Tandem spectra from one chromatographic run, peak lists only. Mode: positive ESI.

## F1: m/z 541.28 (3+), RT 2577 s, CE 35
mz: 736.80; 491.52; 509.79; 525.81; 498.16; 680.18
Relative intensity: 100; 13; 9; 5; 4; 4

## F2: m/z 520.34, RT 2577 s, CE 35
mz: 502.38; 184.10
Relative intensity: 100; 35

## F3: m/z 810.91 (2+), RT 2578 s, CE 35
mz: 736.58; 680.10; 788.10; 1164.58; 737.48; 666.09; 1165.59; 722.45; 793.61; 1221.65; 680.93; 1065.47; 723.16; 727.66; 1066.55; 1222.64
Relative intensity: 100; 49; 19; 15; 13; 10; 10; 9; 8; 7; 7; 6; 6; 4; 4; 4

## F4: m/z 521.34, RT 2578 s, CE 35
mz: 503.32; 184.09; 185.21
Relative intensity: 100; 29; 6

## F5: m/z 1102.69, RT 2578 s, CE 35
mz: 666.36; 665.31; 1084.47; 648.33; 1044.39; 647.39; 485.29; 486.27; 893.38; 607.27; 892.47; 608.32; 971.49; 339.14; 989.63; 834.52; 1043.62; 1074.46; 504.46; 835.44; 857.51; 598.21; 487.31; 632.38; 746.59; 891.47; 392.26; 514.30; 874.56
Relative intensity: 100; 96; 61; 33; 30; 24; 22; 16; 12; 11; 10; 10; 8; 7; 6; 5; 5; 5; 5; 5; 4; 4; 4; 4; 3; 3; 3; 3; 3

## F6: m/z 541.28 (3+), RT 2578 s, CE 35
mz: 736.74; 491.53; 737.45; 509.98; 680.13; 525.96
Relative intensity: 100; 14; 12; 11; 5; 4

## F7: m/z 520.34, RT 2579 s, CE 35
mz: 502.39; 184.09
Relative intensity: 100; 38

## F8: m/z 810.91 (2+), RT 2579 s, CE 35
mz: 736.60; 680.02; 788.13; 1164.53; 737.44; 722.61; 666.03; 1065.54; 1221.50; 727.69; 1165.51; 793.12; 1222.56; 801.77; 788.92; 793.88; 1066.64; 681.01; 994.49
Relative intensity: 100; 52; 18; 18; 12; 11; 10; 9; 8; 7; 7; 7; 5; 5; 5; 4; 4; 4; 4

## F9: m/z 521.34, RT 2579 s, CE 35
mz: 503.37; 184.15; 185.16
Relative intensity: 100; 30; 8

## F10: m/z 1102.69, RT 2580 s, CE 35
mz: 665.34; 666.40; 1084.63; 647.32; 485.32; 648.38; 486.30; 1044.58; 1083.87; 892.39; 1043.54; 607.33; 608.41; 339.35; 971.55; 504.34; 891.41; 487.38; 989.46; 632.47; 598.25; 372.54; 893.56; 834.08
Relative intensity: 100; 71; 41; 29; 22; 21; 17; 17; 16; 13; 10; 9; 8; 8; 8; 6; 6; 5; 5; 5; 4; 4; 3; 3

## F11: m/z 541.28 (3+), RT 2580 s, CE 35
mz: 736.78; 491.50; 509.83; 737.48; 525.82; 680.34; 498.37
Relative intensity: 100; 15; 11; 10; 6; 5; 3

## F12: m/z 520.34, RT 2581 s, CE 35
mz: 502.34; 184.12
Relative intensity: 100; 37

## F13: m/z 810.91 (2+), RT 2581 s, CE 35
mz: 736.58; 680.11; 788.11; 722.62; 1164.59; 1165.61; 666.08; 737.49; 1065.55; 793.18; 1221.61; 994.49; 801.69; 1222.62; 794.03; 727.63; 681.08; 1066.45
Relative intensity: 100; 54; 21; 15; 15; 11; 11; 10; 8; 8; 6; 6; 5; 5; 4; 4; 4; 4

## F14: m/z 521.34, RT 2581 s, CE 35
mz: 503.38; 184.10; 185.13
Relative intensity: 100; 28; 6

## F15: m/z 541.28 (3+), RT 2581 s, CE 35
mz: 736.76; 491.48; 509.86; 525.78; 737.44; 680.27; 498.00
Relative intensity: 100; 14; 9; 5; 5; 5; 5

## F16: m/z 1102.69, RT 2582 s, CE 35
mz: 665.29; 666.36; 1084.64; 647.32; 485.28; 648.42; 1083.58; 486.29; 1044.49; 892.48; 1043.42; 607.35; 971.52; 339.22; 608.44; 891.34; 504.33; 391.35; 970.54; 514.30; 598.43; 746.28; 1074.62
Relative intensity: 100; 64; 35; 27; 26; 17; 16; 15; 14; 9; 9; 8; 7; 7; 6; 5; 4; 4; 4; 4; 3; 3; 3

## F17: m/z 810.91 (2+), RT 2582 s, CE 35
mz: 736.36; 737.01; 680.09; 1164.51; 722.61; 787.98; 788.66; 1165.59; 1065.51; 666.61; 1221.51; 665.77; 727.76; 793.58; 680.94; 1222.55; 801.70; 994.56; 1066.58; 792.79; 308.08
Relative intensity: 100; 83; 78; 23; 17; 16; 14; 14; 13; 11; 10; 9; 9; 8; 8; 7; 6; 6; 6; 5; 5

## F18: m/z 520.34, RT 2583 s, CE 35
mz: 502.35; 184.13
Relative intensity: 100; 36

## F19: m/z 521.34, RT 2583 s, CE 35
mz: 503.45; 184.11; 185.23
Relative intensity: 100; 27; 8

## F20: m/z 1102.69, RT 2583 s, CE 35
mz: 665.27; 666.32; 647.42; 1084.65; 486.23; 1083.62; 485.22; 648.34; 1044.53; 1043.49; 607.35; 892.36; 608.40; 339.29; 893.36; 504.44; 1074.53; 536.12; 971.31; 988.53; 989.38; 891.76; 487.25; 391.29
Relative intensity: 100; 50; 30; 29; 19; 18; 16; 15; 13; 10; 8; 8; 7; 6; 5; 5; 4; 4; 4; 4; 4; 4; 4; 4

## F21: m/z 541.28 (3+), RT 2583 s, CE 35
mz: 736.85; 491.53; 509.89; 680.31; 498.10; 525.99
Relative intensity: 100; 11; 8; 4; 4; 3

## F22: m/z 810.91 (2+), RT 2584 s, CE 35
mz: 736.58; 680.06; 788.12; 1164.56; 666.10; 722.69; 1065.56; 1165.55; 737.45; 1221.65; 793.18; 727.96; 1066.59; 680.91; 794.07; 1222.60; 801.80
Relative intensity: 100; 43; 21; 17; 13; 12; 10; 9; 9; 9; 8; 6; 5; 5; 4; 4; 3

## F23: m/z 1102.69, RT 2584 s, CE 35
mz: 666.40; 665.33; 1084.63; 1044.36; 648.31; 647.42; 486.31; 485.27; 1083.71; 607.32; 339.31; 892.38; 971.60; 608.31; 504.34; 746.45; 893.27; 1043.23; 970.59; 598.20; 989.40; 505.28; 632.40; 514.29; 372.26; 1074.63; 599.16; 891.41
Relative intensity: 100; 83; 44; 28; 26; 26; 25; 16; 12; 10; 9; 9; 9; 9; 5; 5; 5; 5; 5; 5; 4; 4; 3; 3; 3; 3; 3; 3

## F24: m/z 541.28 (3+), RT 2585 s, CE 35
mz: 736.90; 491.58; 509.92; 526.05; 498.03; 680.17
Relative intensity: 100; 13; 9; 5; 5; 4

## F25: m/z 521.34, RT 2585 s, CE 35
mz: 503.40; 184.10; 185.20; 345.17
Relative intensity: 100; 28; 6; 4

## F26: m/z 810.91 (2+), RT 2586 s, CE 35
mz: 736.36; 680.12; 737.06; 788.19; 1164.48; 722.66; 1221.66; 1165.55; 1065.44; 665.80; 793.09; 666.65; 794.12; 801.71; 680.94; 1222.61; 789.02; 1066.51; 994.47; 727.61; 728.36; 538.41; 1358.73; 439.33; 308.26
Relative intensity: 100; 79; 76; 29; 27; 21; 13; 13; 12; 11; 10; 10; 9; 9; 8; 6; 6; 5; 5; 4; 4; 4; 4; 3; 3

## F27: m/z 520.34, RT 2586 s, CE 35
mz: 502.36; 184.14
Relative intensity: 100; 34

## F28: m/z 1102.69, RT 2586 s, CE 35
mz: 665.32; 666.37; 1084.61; 648.33; 486.27; 647.34; 1044.46; 485.37; 1083.78; 892.45; 607.23; 487.24; 1043.67; 891.54; 893.41; 608.30; 504.42; 391.18; 339.18; 1074.63; 971.49; 599.44; 989.49; 598.30; 745.16; 505.39; 746.31; 619.67; 633.38
Relative intensity: 100; 98; 41; 32; 29; 28; 22; 20; 15; 13; 10; 8; 8; 7; 7; 7; 7; 7; 6; 6; 5; 5; 4; 4; 4; 4; 3; 3; 3

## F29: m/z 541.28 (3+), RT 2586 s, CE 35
mz: 736.79; 491.64; 509.99; 737.47; 680.27; 526.03
Relative intensity: 100; 15; 12; 7; 6; 5

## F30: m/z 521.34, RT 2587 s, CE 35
mz: 503.33; 184.07; 185.18; 345.25
Relative intensity: 100; 28; 6; 5

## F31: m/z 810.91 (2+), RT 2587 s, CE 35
mz: 736.39; 737.06; 680.14; 788.10; 1164.49; 666.02; 722.45; 1165.65; 728.19; 793.25; 1221.64; 1065.43; 723.32; 801.69; 681.06; 1066.49; 994.49; 789.02; 995.62; 1222.53; 308.24; 794.03; 780.15; 1166.56; 667.17; 421.28
Relative intensity: 100; 95; 80; 38; 25; 20; 15; 15; 15; 13; 11; 11; 10; 9; 8; 7; 7; 6; 6; 5; 5; 5; 4; 3; 3; 3

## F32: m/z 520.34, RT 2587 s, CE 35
mz: 502.37; 184.16
Relative intensity: 100; 37

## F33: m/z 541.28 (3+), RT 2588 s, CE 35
mz: 736.75; 491.61; 737.56; 525.82; 509.93; 680.30; 498.00; 583.04
Relative intensity: 100; 14; 8; 7; 7; 5; 5; 3

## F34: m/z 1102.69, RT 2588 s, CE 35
mz: 666.33; 665.35; 1084.63; 648.35; 647.35; 486.23; 1044.39; 485.33; 1083.58; 1043.57; 607.33; 339.18; 892.45; 893.25; 971.62; 989.43; 608.43; 504.24; 1074.57; 487.19; 745.36; 834.37; 746.42; 633.27; 970.64; 340.15; 891.30; 372.43; 505.27; 536.34; 598.24; 514.31
Relative intensity: 100; 90; 54; 35; 31; 25; 25; 21; 15; 12; 11; 11; 10; 10; 8; 7; 7; 6; 6; 6; 5; 5; 5; 5; 5; 4; 4; 4; 4; 4; 4; 3

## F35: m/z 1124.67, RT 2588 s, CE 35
mz: 1066.66; 1065.67; 1106.68; 1105.68; 995.65; 994.63; 1096.75; 1038.66; 1095.66
Relative intensity: 100; 84; 24; 18; 7; 6; 4; 4; 3

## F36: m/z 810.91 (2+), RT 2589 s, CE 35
mz: 736.35; 680.09; 737.01; 788.25; 1164.57; 666.06; 722.70; 1165.55; 1065.52; 793.55; 1221.53; 801.67; 681.00; 727.67; 1222.58; 1066.58; 994.50; 1166.56; 792.86; 995.47; 308.17; 723.60; 456.27; 667.12
Relative intensity: 100; 71; 68; 33; 25; 19; 17; 14; 12; 10; 9; 7; 7; 6; 6; 5; 4; 4; 4; 4; 3; 3; 3; 3

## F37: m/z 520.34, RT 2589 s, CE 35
mz: 502.37; 184.05
Relative intensity: 100; 34

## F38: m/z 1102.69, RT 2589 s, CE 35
mz: 666.35; 665.30; 1084.62; 1044.44; 648.38; 647.27; 486.33; 485.28; 892.46; 971.49; 607.28; 1083.86; 893.41; 1043.61; 339.22; 487.40; 860.46; 391.36; 514.42; 834.44; 608.12; 632.28; 970.21; 746.30
Relative intensity: 100; 74; 42; 31; 26; 25; 19; 18; 14; 12; 9; 9; 6; 5; 5; 5; 5; 4; 4; 4; 3; 3; 3; 3

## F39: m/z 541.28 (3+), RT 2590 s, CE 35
mz: 736.88; 491.49; 509.87; 680.27; 525.89
Relative intensity: 100; 12; 7; 5; 4

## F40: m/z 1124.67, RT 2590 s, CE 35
mz: 1066.64; 1065.71; 1106.71; 1105.77; 995.63; 994.53; 1096.63; 1038.75
Relative intensity: 100; 66; 21; 16; 8; 5; 4; 3

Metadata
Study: Comparison of leaf metabolites among spinach varieties 2
